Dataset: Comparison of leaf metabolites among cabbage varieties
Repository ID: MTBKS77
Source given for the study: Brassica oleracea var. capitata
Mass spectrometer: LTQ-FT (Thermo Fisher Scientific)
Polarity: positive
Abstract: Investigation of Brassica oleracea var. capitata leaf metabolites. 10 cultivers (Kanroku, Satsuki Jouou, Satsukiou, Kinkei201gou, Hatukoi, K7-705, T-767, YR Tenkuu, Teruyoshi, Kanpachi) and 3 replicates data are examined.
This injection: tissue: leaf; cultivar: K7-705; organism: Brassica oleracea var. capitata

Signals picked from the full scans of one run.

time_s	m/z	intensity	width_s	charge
3371	265.955	3.9e4	8	-
3373	311.992	5.7e4	4	1
3373	608.274	4.8e4	7	-
3373	657.266	3.2e4	7	-
3373	1080.557	3.1e4	7	-
3373	1080.891	2.7e4	16	-
3373	818.368	2.4e4	9	1
3373	1081.225	2.4e4	8	-
3373	535.272	2.3e4	11	-
3373	818.396	2.1e4	9	2
3373	545.945	2.1e4	18	-
3373	570.827	2.0e4	15	-
3373	812.921	1.8e4	9	-
3373	829.391	1.8e4	7	-
3373	641.290	1.6e4	4	-
3373	641.244	1.3e4	11	-
3373	1114.518	9.4e3	9	-
3373	1125.616	9.3e3	9	-
3373	1118.768	8.4e3	6	-
3374	1115.057	5.7e4	9	-
3374	810.340	5.2e4	7	2
3374	309.986	2.0e4	6	-
3374	1369.262	1.1e4	13	-
3374	1361.215	9.6e3	20	-
3382	819.418	3.8e4	7	-
3382	541.617	1.2e4	16	-
3383	810.339	5.7e4	6	2
3383	312.998	5.7e4	7	-
3383	380.033	4.5e4	7	-
3383	811.441	3.8e4	6	-
3383	309.986	2.5e4	6	-
3383	810.979	1.4e4	9	-
3383	1217.521	1.3e4	10	1
3383	540.604	1.2e4	10	-
3383	811.943	1.1e4	18	-
3383	642.276	1.0e4	12	-
3383	1102.561	7.7e3	23	-
3385	609.229	2.6e4	9	-
3388	236.185	3.0e4	6	-
3389	311.992	4.9e4	10	-
